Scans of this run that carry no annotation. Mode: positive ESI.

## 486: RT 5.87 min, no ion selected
strong (>30%): 432.198 532.248
medium (5-30%): 407.833 433.050 448.136 489.333 515.284 531.191 537.003 598.667

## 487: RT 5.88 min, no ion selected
strong (>30%): 431.178 432.192 470.211 486.303 488.428 532.285
medium (5-30%): 404.584 444.168 460.294 548.000

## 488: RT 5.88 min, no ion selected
strong (>30%): 431.319 432.192 433.242 486.409 488.376 532.225 543.500 550.585
medium (5-30%): 455.085 531.168

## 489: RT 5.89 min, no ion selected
strong (>30%): 432.227 532.284
medium (5-30%): 410.418 444.417 453.333 470.418 504.255 508.436 518.169 536.483

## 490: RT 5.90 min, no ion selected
strong (>30%): 431.239 432.265 488.173 508.696 532.110
medium (5-30%): 453.000 467.335 470.539 531.088 536.576

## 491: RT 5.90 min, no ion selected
strong (>30%): 432.265 433.283 444.168 485.959 488.333 532.259 563.583 588.000
medium (5-30%): 437.502 573.000

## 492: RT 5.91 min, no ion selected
strong (>30%): 432.293 445.419 470.457 472.848 486.322 507.649 508.449 532.254
medium (5-30%): 453.083 485.352

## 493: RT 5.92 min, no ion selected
strong (>30%): 432.264 476.671 487.167 537.413
medium (5-30%): 431.446 460.248 460.920 470.067 486.276 508.363

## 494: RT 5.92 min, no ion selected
strong (>30%): 432.349 470.314 472.501 486.313 532.262 556.667
medium (5-30%): 459.420 488.452 509.418 514.517

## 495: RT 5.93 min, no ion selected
strong (>30%): 432.255
medium (5-30%): 441.664 444.417 460.300 486.336 488.331 505.750 508.488 532.042 533.195

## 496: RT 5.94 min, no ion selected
strong (>30%): 431.160 432.205 433.093 471.084 486.282 508.464 514.517 532.339 537.591 572.674

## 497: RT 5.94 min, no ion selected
strong (>30%): 432.237 444.373 486.238 590.583
medium (5-30%): 472.249 487.234 489.317 508.317 533.378 555.834

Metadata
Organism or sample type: Mus musculus
Mass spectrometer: TSQ Altis
Study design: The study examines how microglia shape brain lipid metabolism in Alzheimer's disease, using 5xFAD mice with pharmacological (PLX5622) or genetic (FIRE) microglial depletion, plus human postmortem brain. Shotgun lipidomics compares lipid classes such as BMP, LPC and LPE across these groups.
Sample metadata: treatment: control diet (OpenStandard Diet); material: cerebrum (brain); sample source: Cerebrum; chromatography: None (Direct infusion)
Title: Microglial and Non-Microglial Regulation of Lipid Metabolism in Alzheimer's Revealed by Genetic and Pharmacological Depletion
